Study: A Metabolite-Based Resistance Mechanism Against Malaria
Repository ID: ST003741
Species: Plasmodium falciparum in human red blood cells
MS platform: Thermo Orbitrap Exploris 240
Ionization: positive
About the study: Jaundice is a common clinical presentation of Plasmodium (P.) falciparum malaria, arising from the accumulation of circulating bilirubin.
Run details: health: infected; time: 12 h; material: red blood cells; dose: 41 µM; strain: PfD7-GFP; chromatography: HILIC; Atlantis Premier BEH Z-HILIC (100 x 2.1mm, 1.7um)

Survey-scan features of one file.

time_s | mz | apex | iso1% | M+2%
646 | 314.084 | 1.2e5 | - | -
646 | 494.811 | 1.1e5 | - | -
646 | 292.102 | 1.1e5 | - | -
647 | 194.117 | 3.5e5 | - | -
648 | 841.389 | 9.2e4 | - | -
651 | 159.076 | 1.6e5 | - | -
651 | 198.085 | 1.3e5 | - | -
652 | 348.070 | 5.0e5 | - | -
652 | 890.941 | 7.9e4 | - | -
656 | 214.059 | 6.7e4 | - | -
657 | 194.117 | 4.3e5 | - | -
657 | 192.024 | 2.5e5 | - | -
657 | 890.646 | 7.8e4 | - | -
657 | 494.811 | 7.4e4 | - | -
658 | 218.124 | 2.4e5 | - | -
658 | 246.977 | 8.6e4 | - | -
658 | 348.024 | 8.2e4 | - | -
658 | 252.144 | 6.8e4 | - | -
659 | 333.060 | 1.5e5 | 13 | -
659 | 495.077 | 1.5e5 | 19 | -
659 | 147.076 | 1.4e5 | - | -
659 | 517.059 | 1.4e5 | 19 | -
660 | 84.044 | 6.3e5 | 4 | -
660 | 75.100 | 5.2e5 | - | -
660 | 102.055 | 4.7e5 | 5 | -
660 | 74.098 | 1.5e5 | - | -
660 | 74.095 | 1.5e5 | - | -
660 | 841.222 | 1.3e5 | - | -
660 | 373.015 | 1.1e5 | - | -
660 | 227.034 | 9.3e4 | - | -
660 | 290.134 | 7.3e4 | - | -
660 | 480.113 | 7.0e4 | - | -
660 | 351.158 | 7.0e4 | - | -
661 | 351.033 | 2.4e5 | 10 | 39
661 | 263.082 | 1.6e5 | - | -
661 | 277.061 | 1.3e5 | - | -
661 | 841.389 | 9.9e4 | - | -
661 | 233.160 | 2.3e5 | 10 | -
661 | 207.998 | 8.3e4 | - | -
661 | 890.882 | 8.2e4 | - | -
661 | 841.499 | 6.7e4 | - | -
662 | 146.165 | 4.2e5 | - | -
663 | 194.117 | 4.1e5 | - | -
663 | 283.143 | 8.2e4 | - | -
663 | 470.109 | 7.7e4 | - | -
665 | 130.159 | 3.2e5 | - | -
665 | 397.205 | 9.1e4 | - | -
665 | 238.045 | 9.0e4 | - | -
666 | 216.063 | 5.8e5 | 5 | -
670 | 494.811 | 9.3e4 | - | -
676 | 369.075 | 1.3e5 | - | -
676 | 890.645 | 1.1e5 | - | -
676 | 392.151 | 9.7e4 | - | -
678 | 288.101 | 9.9e4 | - | -
678 | 397.219 | 9.0e4 | - | -
679 | 198.123 | 5.6e5 | 10 | -
680 | 615.173 | 5.5e5 | 36 | 6
680 | 637.155 | 3.0e5 | 29 | -
680 | 309.088 | 1.9e5 | - | -
680 | 179.048 | 1.1e5 | - | -
680 | 364.010 | 9.1e4 | - | -
680 | 283.143 | 8.1e4 | - | -
681 | 374.301 | 1.4e5 | 26 | -
681 | 659.137 | 9.4e4 | - | -
681 | 409.153 | 7.4e4 | - | -
682 | 352.054 | 1.9e5 | - | -
682 | 368.028 | 8.2e4 | - | -
683 | 194.117 | 3.9e5 | - | -
683 | 206.653 | 2.2e5 | - | -
683 | 841.221 | 1.9e5 | - | -
683 | 796.894 | 1.2e5 | - | -
684 | 841.277 | 1.7e5 | - | -
685 | 890.529 | 1.1e5 | - | -
685 | 374.036 | 6.8e4 | - | -
686 | 188.175 | 7.2e4 | - | -
687 | 841.111 | 1.1e5 | - | -
687 | 797.000 | 7.5e4 | - | -
689 | 309.129 | 1.6e5 | - | -
689 | 252.107 | 1.3e5 | - | -
689 | 797.158 | 1.0e5 | - | -
691 | 156.149 | 2.5e5 | - | -
691 | 797.105 | 1.2e5 | - | -
691 | 144.982 | 7.1e4 | - | -
692 | 457.168 | 2.9e5 | 20 | 9
692 | 890.764 | 1.5e5 | - | -
692 | 103.123 | 7.2e4 | - | -
696 | 474.103 | 2.7e5 | 16 | -
696 | 494.811 | 2.3e5 | - | -
696 | 303.883 | 1.3e5 | - | -
696 | 470.811 | 7.3e4 | - | -
699 | 708.510 | 6.9e4 | - | -
701 | 118.086 | 4.0e5 | - | -
701 | 194.117 | 3.9e5 | - | -
701 | 841.333 | 3.2e5 | - | -
701 | 797.106 | 1.9e5 | - | -
701 | 890.704 | 1.8e5 | - | -
701 | 890.528 | 1.6e5 | - | -
701 | 240.180 | 1.5e5 | - | -
701 | 799.369 | 8.9e4 | - | -
701 | 891.059 | 8.0e4 | - | -
